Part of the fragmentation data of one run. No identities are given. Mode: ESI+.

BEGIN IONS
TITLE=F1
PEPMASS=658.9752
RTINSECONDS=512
150.135 36
157.122 39
158.961 54
177.118 38
184.882 50
205.029 35
206.145 89
235.163 53
247.152 41
252.874 70
264.180 36
316.193 45
337.115 55
352.899 82
365.122 68
387.084 38
429.285 42
494.107 45
525.344 39
588.827 47
596.378 36
629.839 38
640.419 38
640.948 36
651.458 41
657.178 39
657.361 62
658.967 100
END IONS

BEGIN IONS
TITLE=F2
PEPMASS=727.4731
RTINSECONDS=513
87.044 13
175.134 3
184.892 2
195.150 2
216.922 2
226.955 4
252.878 2
293.202 2
294.957 2
301.199 2
320.860 2
321.871 2
337.107 2
352.811 2
365.135 3
592.806 3
661.455 2
675.952 3
676.909 2
686.443 3
704.474 5
704.974 4
724.810 3
724.997 9
725.151 4
725.495 9
725.861 2
727.473 100
END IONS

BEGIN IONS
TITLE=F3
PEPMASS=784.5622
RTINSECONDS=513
115.072 36
117.091 59
158.966 80
175.129 63
184.886 28
226.954 66
233.168 36
259.062 24
265.937 28
291.218 29
310.945 34
337.104 42
366.128 24
371.249 25
389.252 24
407.312 30
610.648 27
693.022 24
737.500 42
764.315 30
777.598 30
780.531 27
781.025 42
782.332 24
782.638 24
782.877 24
784.551 100
END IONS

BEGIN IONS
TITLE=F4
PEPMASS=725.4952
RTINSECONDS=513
87.044 45
117.091 26
158.961 37
159.149 20
184.886 27
197.116 27
216.919 26
226.946 63
252.867 21
253.874 21
299.152 17
337.100 39
355.241 20
420.889 17
456.838 19
580.327 15
589.348 20
603.389 15
674.850 17
681.973 17
704.459 35
704.978 57
705.477 31
706.514 20
707.612 16
722.529 15
723.483 16
725.493 100
END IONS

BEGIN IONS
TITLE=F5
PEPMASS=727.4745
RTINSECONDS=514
87.046 5
151.155 1
184.886 2
200.124 1
226.953 2
229.144 2
233.175 2
258.163 2
287.179 1
337.104 2
352.807 1
420.893 2
429.309 1
456.831 1
646.461 1
685.432 1
686.448 1
704.488 3
705.472 3
705.971 2
723.982 1
724.539 1
724.795 1
725.001 16
725.156 2
725.498 13
725.833 1
727.474 100
END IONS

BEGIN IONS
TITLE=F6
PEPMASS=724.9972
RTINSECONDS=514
81.032 13
87.043 81
117.092 17
184.888 19
226.948 19
243.946 19
252.892 14
320.860 19
341.201 13
344.794 13
346.790 33
371.237 20
388.782 15
456.841 15
524.867 14
573.355 17
611.502 15
675.969 14
676.194 14
686.436 13
704.465 70
704.967 48
705.477 33
706.469 18
707.449 21
721.477 16
723.021 13
724.997 100
END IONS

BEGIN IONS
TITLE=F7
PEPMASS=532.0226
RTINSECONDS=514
81.030 10
107.087 5
147.115 7
151.150 6
158.966 35
159.004 5
160.972 6
161.107 5
162.907 9
177.048 6
184.884 4
186.915 5
197.111 5
208.868 5
226.949 35
227.950 6
284.815 7
320.863 6
346.792 6
366.976 7
373.058 8
389.235 5
394.877 6
418.811 5
430.913 6
487.992 7
529.337 5
532.030 100
END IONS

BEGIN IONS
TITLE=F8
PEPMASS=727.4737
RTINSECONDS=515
87.044 5
145.086 2
158.964 1
184.887 2
200.120 3
203.126 2
215.148 1
216.922 1
226.119 1
226.949 2
258.161 2
272.189 1
287.184 1
337.095 2
341.199 1
455.305 1
675.443 1
685.434 1
698.961 1
704.465 4
704.964 3
705.477 2
724.505 1
724.819 1
724.998 12
725.410 1
725.493 13
727.475 100
END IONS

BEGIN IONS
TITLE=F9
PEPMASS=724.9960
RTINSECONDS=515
87.044 29
90.979 9
117.088 14
145.088 8
158.963 15
175.137 10
184.888 14
203.114 8
216.923 19
226.951 18
252.874 9
255.156 9
313.200 8
320.864 12
371.234 11
374.257 10
417.255 18
420.885 8
631.405 7
686.447 8
704.467 34
704.968 17
705.466 10
721.468 10
722.513 15
723.014 20
723.469 8
725.000 100
END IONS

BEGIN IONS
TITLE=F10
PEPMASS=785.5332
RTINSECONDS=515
81.034 7
115.075 10
117.093 21
156.100 5
191.128 5
215.146 5
216.925 9
226.952 21
233.176 5
244.160 5
306.143 6
331.206 5
365.137 9
403.329 5
445.237 7
514.808 5
661.450 5
719.448 5
737.518 7
741.503 4
752.414 5
757.530 6
775.542 5
776.084 5
779.726 5
783.074 7
785.530 100
END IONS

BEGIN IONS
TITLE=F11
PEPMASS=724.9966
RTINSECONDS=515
81.031 6
87.044 34
90.979 7
99.081 7
203.131 13
216.922 6
226.119 5
226.953 6
252.881 9
258.164 6
261.166 5
287.181 6
319.208 7
337.102 8
388.857 7
404.265 6
589.362 6
685.444 5
704.467 25
704.980 11
705.471 5
719.469 5
721.457 7
721.499 7
722.517 5
723.114 5
725.000 100
END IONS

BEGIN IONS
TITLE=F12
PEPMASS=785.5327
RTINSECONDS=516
90.978 6
133.084 6
175.132 20
182.892 7
184.073 6
184.892 14
197.123 6
215.148 6
226.954 8
255.152 6
365.132 24
410.299 7
480.768 7
545.367 6
584.780 7
613.499 8
622.425 6
679.464 9
698.650 9
737.502 10
742.882 6
775.550 12
777.521 8
780.200 6
780.276 7
782.755 7
783.559 14
785.533 100
END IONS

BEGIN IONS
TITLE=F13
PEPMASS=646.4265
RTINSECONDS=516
97.062 2
99.082 3
101.072 3
177.120 3
226.948 7
289.189 2
294.206 3
337.101 16
378.817 4
378.840 3
386.859 3
439.972 3
445.280 2
517.257 3
537.869 3
611.367 2
611.397 3
611.886 3
618.100 2
624.945 3
626.410 3
632.506 3
638.342 3
643.478 3
643.809 5
644.460 8
644.616 3
646.425 100
END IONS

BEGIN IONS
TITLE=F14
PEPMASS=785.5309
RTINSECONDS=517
99.082 9
117.087 11
140.070 5
165.145 5
175.128 6
184.891 12
214.136 6
215.158 7
216.924 6
226.879 5
226.951 13
233.178 5
291.195 5
291.224 5
332.796 5
365.139 15
447.114 5
516.830 5
603.401 6
659.574 5
727.937 5
763.134 6
764.175 5
777.922 5
779.437 7
782.531 6
783.200 5
785.531 100
END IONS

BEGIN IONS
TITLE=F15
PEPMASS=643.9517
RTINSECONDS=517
99.080 17
157.118 11
158.964 18
200.949 17
208.891 12
226.951 28
254.899 19
268.965 11
287.198 12
302.203 13
327.220 10
346.788 10
369.879 10
372.244 9
420.894 10
476.984 10
496.063 17
508.998 10
544.926 10
611.378 10
611.899 11
618.524 10
628.489 11
640.409 89
640.917 100
641.411 47
641.937 25
643.951 35
END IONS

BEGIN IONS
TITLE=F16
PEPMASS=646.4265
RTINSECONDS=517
101.028 2
115.073 2
116.897 2
184.889 4
206.136 4
215.167 3
216.933 2
226.949 8
255.154 2
293.704 2
337.100 6
342.762 2
352.869 2
371.255 2
430.998 2
466.814 2
475.284 2
513.547 2
552.811 2
623.393 4
623.439 2
640.186 2
643.287 2
643.627 3
643.951 2
643.974 3
644.454 5
646.428 100
END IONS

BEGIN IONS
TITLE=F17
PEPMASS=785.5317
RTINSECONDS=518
90.977 6
119.082 4
158.964 8
216.922 9
226.953 8
242.856 4
310.838 4
331.184 4
365.135 13
366.142 6
415.778 5
530.788 4
548.901 7
578.079 5
651.120 5
719.999 5
739.888 5
740.659 4
778.131 8
778.475 5
782.592 5
782.845 5
783.059 4
783.212 10
783.510 9
783.553 7
785.528 100
END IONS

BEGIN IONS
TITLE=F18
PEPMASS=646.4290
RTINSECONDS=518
90.977 2
118.099 2
157.126 4
174.939 2
184.890 3
186.118 2
215.164 2
216.927 3
226.951 4
235.170 3
252.870 2
280.277 2
293.205 2
313.199 3
320.852 2
337.106 14
338.128 2
355.153 2
369.223 3
434.777 2
593.797 2
611.158 2
616.428 2
623.436 2
624.424 2
643.956 10
644.469 12
646.429 100
END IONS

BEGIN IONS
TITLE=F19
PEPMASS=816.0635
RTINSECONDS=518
99.079 11
101.096 12
117.088 13
157.122 13
158.962 11
226.951 37
243.933 10
302.208 10
306.205 20
325.239 9
344.896 9
403.928 9
420.793 9
466.290 12
467.302 11
496.337 9
505.335 9
525.347 12
554.871 10
583.397 11
641.438 15
670.458 11
748.511 9
786.532 11
795.537 10
813.081 10
814.541 58
816.065 100
END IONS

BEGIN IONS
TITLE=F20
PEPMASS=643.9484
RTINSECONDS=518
90.979 18
99.083 12
140.071 15
157.119 18
158.967 12
177.116 19
214.178 13
216.860 13
226.949 38
243.940 19
264.176 31
311.302 13
322.879 17
365.124 15
529.920 12
532.925 17
568.260 17
597.885 13
602.395 13
611.429 17
617.403 27
623.429 28
640.411 100
640.909 81
641.418 32
641.933 21
642.433 45
643.943 35
END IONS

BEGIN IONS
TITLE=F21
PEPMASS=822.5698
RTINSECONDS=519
157.095 4
158.963 5
175.131 5
184.887 4
252.879 4
301.053 4
302.826 4
313.205 7
411.887 4
430.914 4
513.728 4
516.804 4
525.343 4
554.362 4
554.871 7
589.724 4
592.560 4
611.930 4
684.771 4
718.782 5
786.040 5
786.524 5
787.037 14
795.572 7
819.899 4
820.893 5
820.932 5
822.568 100
END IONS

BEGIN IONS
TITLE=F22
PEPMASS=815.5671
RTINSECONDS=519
158.960 3
226.951 3
247.824 3
255.159 2
268.962 4
291.224 6
292.982 3
301.703 3
314.192 3
331.194 3
332.214 4
344.909 3
362.864 3
389.265 2
409.761 4
410.774 3
434.834 2
525.347 6
554.319 4
622.427 2
669.927 3
670.959 3
737.495 4
760.601 3
786.556 4
812.570 3
813.585 6
815.564 100
END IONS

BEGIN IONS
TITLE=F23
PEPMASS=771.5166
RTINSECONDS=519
117.087 11
141.116 9
158.962 28
184.885 17
218.923 10
226.951 51
248.246 9
264.263 8
273.184 12
291.219 8
337.132 10
364.881 9
411.109 10
430.917 11
447.309 8
498.884 11
516.826 9
656.646 8
702.861 11
710.997 8
745.171 20
745.497 10
745.854 12
748.492 11
767.850 9
769.036 12
769.184 11
771.518 100
END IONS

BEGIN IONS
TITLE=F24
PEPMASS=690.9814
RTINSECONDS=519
90.975 12
140.079 8
154.970 10
157.119 11
158.964 12
177.019 10
184.892 22
213.114 9
216.921 24
226.948 19
263.039 9
264.176 11
284.907 8
352.798 20
354.882 9
365.131 8
374.746 11
422.879 11
488.784 8
492.453 9
527.368 11
623.427 9
663.543 8
668.123 10
687.120 10
687.438 12
689.438 23
690.978 100
END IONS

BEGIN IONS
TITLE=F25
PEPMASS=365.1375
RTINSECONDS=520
90.978 9
141.068 2
158.964 13
159.965 1
162.999 1
165.908 1
184.886 3
226.920 1
226.949 7
243.095 1
244.844 2
252.881 1
298.980 1
363.241 2
365.136 100
END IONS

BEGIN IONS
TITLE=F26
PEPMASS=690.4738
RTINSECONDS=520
99.084 3
145.084 3
197.112 3
197.999 5
204.139 4
216.924 10
226.950 5
264.183 5
347.788 3
352.791 3
352.897 4
388.762 4
414.783 3
420.881 8
430.923 4
488.777 4
522.989 3
552.943 3
645.835 5
647.246 3
663.431 3
668.121 3
683.104 3
686.806 3
687.163 4
687.473 5
688.492 3
690.475 100
END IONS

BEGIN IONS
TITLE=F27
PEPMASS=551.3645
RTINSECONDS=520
87.977 49
90.975 34
107.969 36
184.890 100
200.958 33
216.929 54
229.142 48
279.278 33
286.906 31
294.924 48
298.341 98
299.354 46
337.109 69
344.864 34
355.901 36
371.850 36
409.109 49
417.159 38
464.988 38
468.966 39
472.930 59
505.830 44
510.829 34
530.865 36
545.361 33
END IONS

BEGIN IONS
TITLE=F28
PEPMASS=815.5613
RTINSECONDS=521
81.029 1
115.074 1
117.087 2
175.131 2
215.149 2
216.923 2
226.952 3
233.173 2
234.174 1
247.831 2
305.878 1
364.232 1
409.262 1
438.286 2
447.296 1
447.906 2
525.351 1
533.326 1
804.575 1
810.519 1
812.562 2
813.084 7
813.583 8
813.960 1
815.561 100
END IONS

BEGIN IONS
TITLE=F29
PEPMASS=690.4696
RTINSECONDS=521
117.086 2
157.120 4
158.960 3
163.089 2
184.890 7
206.137 2
216.919 4
226.951 9
264.182 7
284.809 3
294.941 3
307.698 2
310.839 2
352.813 4
352.891 2
374.201 2
380.276 3
385.218 2
386.896 2
420.874 3
497.337 2
563.768 2
590.411 2
619.420 2
668.397 2
687.453 6
687.987 3
690.474 100
END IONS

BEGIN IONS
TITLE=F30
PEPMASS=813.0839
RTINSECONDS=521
101.094 23
117.092 23
175.134 21
184.891 19
213.005 21
213.102 20
226.952 64
233.178 19
247.830 20
258.819 19
268.732 19
286.851 21
320.855 17
365.064 17
383.259 18
409.778 20
414.958 18
420.897 18
429.275 25
505.321 19
554.400 19
621.412 24
678.441 19
763.856 22
784.548 17
792.530 21
807.978 17
813.083 100
END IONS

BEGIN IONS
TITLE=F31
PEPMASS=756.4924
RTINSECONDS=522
87.043 4
88.047 1
115.060 1
184.888 3
200.124 2
203.128 2
226.948 2
243.156 1
288.183 1
333.214 1
337.102 10
338.106 3
339.124 1
488.870 1
516.890 1
556.839 2
596.783 1
648.085 1
663.146 1
685.782 2
705.479 1
727.461 1
727.991 2
733.496 3
733.994 5
754.012 6
754.518 9
756.497 100
END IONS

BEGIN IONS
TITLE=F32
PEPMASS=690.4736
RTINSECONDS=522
151.093 2
157.125 3
158.966 6
162.975 2
206.119 1
206.146 5
216.919 2
226.951 6
264.181 3
269.095 2
284.811 3
285.924 2
310.814 2
351.951 2
352.902 3
355.269 2
404.742 2
420.883 2
445.277 3
471.283 2
488.858 2
625.814 3
669.944 2
683.153 2
688.003 5
688.431 2
688.511 4
690.474 100
END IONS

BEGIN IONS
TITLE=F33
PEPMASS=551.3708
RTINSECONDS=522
107.965 4
117.085 3
125.081 4
158.964 10
184.878 4
184.901 5
226.958 3
252.868 3
255.139 4
256.095 4
280.258 4
282.282 7
295.273 3
296.325 4
298.351 8
313.904 4
331.229 3
367.096 3
379.916 3
434.926 5
438.836 5
458.808 3
480.740 3
481.244 4
483.018 4
537.406 4
537.497 3
551.373 100
END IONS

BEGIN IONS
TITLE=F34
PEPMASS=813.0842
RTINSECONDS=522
117.090 89
146.915 25
175.129 41
186.125 45
240.834 32
244.162 41
264.925 29
302.214 36
320.874 26
342.229 25
347.244 25
447.291 26
487.321 44
496.330 37
554.377 23
555.385 22
603.419 31
727.484 35
756.490 22
767.162 25
796.817 25
811.458 24
811.568 25
813.088 100
END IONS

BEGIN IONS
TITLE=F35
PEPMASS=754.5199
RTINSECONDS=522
81.061 19
87.042 65
145.085 16
175.138 21
185.886 25
216.927 28
226.956 41
229.144 35
287.184 18
337.103 84
371.243 19
421.945 16
446.753 24
473.273 20
597.348 16
614.928 17
626.357 16
655.938 22
688.272 16
704.470 63
733.497 75
733.993 100
734.893 22
750.973 21
751.032 25
751.951 16
752.036 21
754.529 80
END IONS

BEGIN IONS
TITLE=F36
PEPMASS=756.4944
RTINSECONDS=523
81.030 2
87.044 5
88.049 1
158.966 1
203.126 1
215.152 1
226.952 3
229.144 1
258.162 1
287.180 1
316.205 1
337.108 7
338.108 1
354.897 1
441.297 1
556.846 1
704.480 2
727.478 1
733.485 4
733.995 3
734.471 1
749.676 1
752.524 1
754.022 13
754.308 1
754.434 1
754.520 9
756.495 100
END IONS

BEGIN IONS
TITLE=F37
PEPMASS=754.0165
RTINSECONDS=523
87.045 80
101.095 13
117.087 13
175.136 14
226.947 13
281.043 11
335.215 15
337.105 41
338.106 14
352.803 14
364.204 15
365.134 12
515.328 12
649.414 12
704.725 13
704.975 17
710.489 12
733.507 47
733.988 46
734.504 11
748.528 11
750.004 15
750.288 11
750.486 11
750.924 15
751.611 12
752.473 12
754.014 100
END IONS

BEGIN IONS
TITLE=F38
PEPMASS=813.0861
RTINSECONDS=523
99.080 20
117.090 40
175.134 24
177.122 25
184.892 19
186.121 20
215.153 22
217.107 17
226.948 33
273.188 27
313.195 22
325.216 18
352.793 24
360.753 20
371.238 20
380.243 20
418.309 20
446.710 17
525.363 17
688.909 17
719.993 22
727.475 17
796.539 24
813.080 100
END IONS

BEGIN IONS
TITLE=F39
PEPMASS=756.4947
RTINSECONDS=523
81.033 1
87.044 5
88.047 1
145.085 1
175.133 1
200.124 1
203.128 1
226.949 2
261.166 1
287.185 1
337.108 5
341.184 1
352.807 1
352.907 1
365.116 1
417.248 1
488.194 1
710.986 1
727.982 1
733.485 4
733.990 3
734.983 1
749.026 1
753.905 1
754.020 14
754.517 9
754.903 1
756.496 100
END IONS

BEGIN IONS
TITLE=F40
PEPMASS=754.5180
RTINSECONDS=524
87.044 69
145.087 10
158.964 10
203.133 12
211.097 9
226.123 16
229.140 16
229.162 12
299.135 9
337.107 45
338.111 9
371.244 9
473.277 8
560.322 9
625.932 10
644.834 11
689.455 9
703.995 8
704.954 20
711.002 10
733.496 58
733.988 43
734.495 25
734.997 13
749.853 11
751.516 12
752.825 8
754.519 100
END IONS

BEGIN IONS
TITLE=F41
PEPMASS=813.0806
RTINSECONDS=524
117.091 21
186.125 20
213.108 11
215.143 19
216.923 15
226.952 28
244.161 22
252.880 13
265.285 13
267.178 11
273.183 11
302.712 11
313.196 18
331.222 11
389.252 22
447.302 11
498.898 12
506.339 13
538.254 11
540.892 11
607.004 12
610.932 10
719.443 15
764.188 10
791.278 13
811.109 17
813.083 100
END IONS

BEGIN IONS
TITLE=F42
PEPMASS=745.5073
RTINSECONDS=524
81.029 10
87.045 45
88.050 6
145.081 10
184.885 7
185.946 5
200.118 9
200.955 8
203.130 6
216.923 12
287.187 5
447.299 7
503.071 5
525.853 5
526.346 5
540.872 5
628.945 5
687.030 5
692.499 6
726.907 6
735.734 5
737.508 11
738.189 5
741.493 6
742.496 16
742.991 10
743.542 6
745.516 100
END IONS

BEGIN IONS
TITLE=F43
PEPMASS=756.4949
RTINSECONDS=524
81.031 1
87.045 5
88.047 1
99.080 1
200.123 1
203.127 1
229.142 1
255.153 1
337.108 3
374.246 1
704.487 1
704.980 1
710.985 1
733.490 4
733.991 2
734.501 1
753.427 1
754.019 12
754.181 1
754.259 1
754.520 13
756.495 100
END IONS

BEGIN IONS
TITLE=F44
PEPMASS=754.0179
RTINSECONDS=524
87.043 42
203.126 8
226.949 13
241.101 8
258.161 9
275.029 7
296.195 8
299.152 7
316.206 10
337.107 36
365.134 7
371.236 11
473.275 7
473.842 8
530.372 7
704.474 7
705.474 10
705.663 7
710.481 7
733.491 34
733.995 42
734.497 12
747.502 8
751.518 9
754.013 100
END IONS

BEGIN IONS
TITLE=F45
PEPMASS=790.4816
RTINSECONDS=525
90.977 12
125.869 13
184.886 18
226.951 27
244.844 10
320.870 10
352.897 10
404.762 9
418.074 9
420.881 23
427.363 10
524.823 9
583.479 12
624.765 10
748.476 11
756.495 99
756.995 96
757.497 33
758.003 11
758.504 16
763.843 15
764.208 10
775.096 10
786.542 41
787.049 100
787.539 53
788.052 23
788.546 16
END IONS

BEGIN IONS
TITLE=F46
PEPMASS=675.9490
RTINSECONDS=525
90.978 7
99.083 7
115.064 8
158.123 7
179.922 13
194.798 8
200.957 9
206.142 22
216.917 8
217.910 7
226.949 19
233.175 7
304.991 9
337.106 20
353.237 8
362.931 8
365.051 10
365.133 25
409.290 8
418.792 8
437.071 7
492.137 7
585.518 7
626.912 8
632.395 8
672.977 10
673.478 20
675.951 100
END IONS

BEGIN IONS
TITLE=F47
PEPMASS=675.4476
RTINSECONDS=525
117.088 3
128.958 4
157.121 5
159.015 4
184.887 3
200.868 4
201.956 3
208.982 3
226.954 4
233.178 4
313.200 4
336.930 3
337.103 6
362.915 4
365.135 16
437.193 5
487.335 4
540.890 7
551.370 5
623.168 4
640.910 7
672.619 5
672.932 4
672.970 10
673.324 3
673.467 10
673.629 5
675.447 100
END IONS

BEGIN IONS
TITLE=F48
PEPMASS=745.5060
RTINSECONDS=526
87.044 19
132.984 5
184.890 7
200.125 6
200.953 7
216.142 5
226.951 15
229.103 6
229.151 6
244.173 5
277.147 8
287.187 11
325.211 6
372.254 6
459.332 7
467.317 10
475.280 5
524.773 6
604.417 5
679.465 9
737.489 7
739.620 5
742.735 6
743.116 5
743.215 8
743.512 13
743.968 6
745.514 100
END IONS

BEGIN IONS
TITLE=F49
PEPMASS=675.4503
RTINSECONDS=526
86.918 3
157.122 6
158.965 4
200.956 4
206.138 4
226.951 6
235.163 2
264.199 2
322.233 2
336.936 3
337.105 5
365.137 17
369.794 3
371.234 2
472.744 2
574.425 2
609.827 2
618.841 2
624.412 2
631.376 2
652.435 3
652.953 2
668.164 2
672.446 2
672.612 2
672.972 17
673.468 9
675.449 100
END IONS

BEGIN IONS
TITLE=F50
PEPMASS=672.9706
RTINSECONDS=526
128.946 12
177.118 10
183.909 17
226.950 16
242.921 11
243.940 15
264.176 16
285.817 11
286.180 11
329.195 13
388.811 16
409.279 15
474.282 12
541.347 13
623.424 11
632.423 16
637.440 10
641.884 11
647.430 26
669.006 10
669.432 80
669.814 10
669.931 100
670.236 16
670.454 68
670.635 11
670.979 20
671.431 11
END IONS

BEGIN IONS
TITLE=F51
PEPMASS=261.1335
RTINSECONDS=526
90.977 4
164.109 3
175.075 3
205.123 3
206.117 8
261.131 100
END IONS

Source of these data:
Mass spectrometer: maXis
Run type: blank
Project: Danone fermentation study
Tags: fecal, fermentation, fermented foods
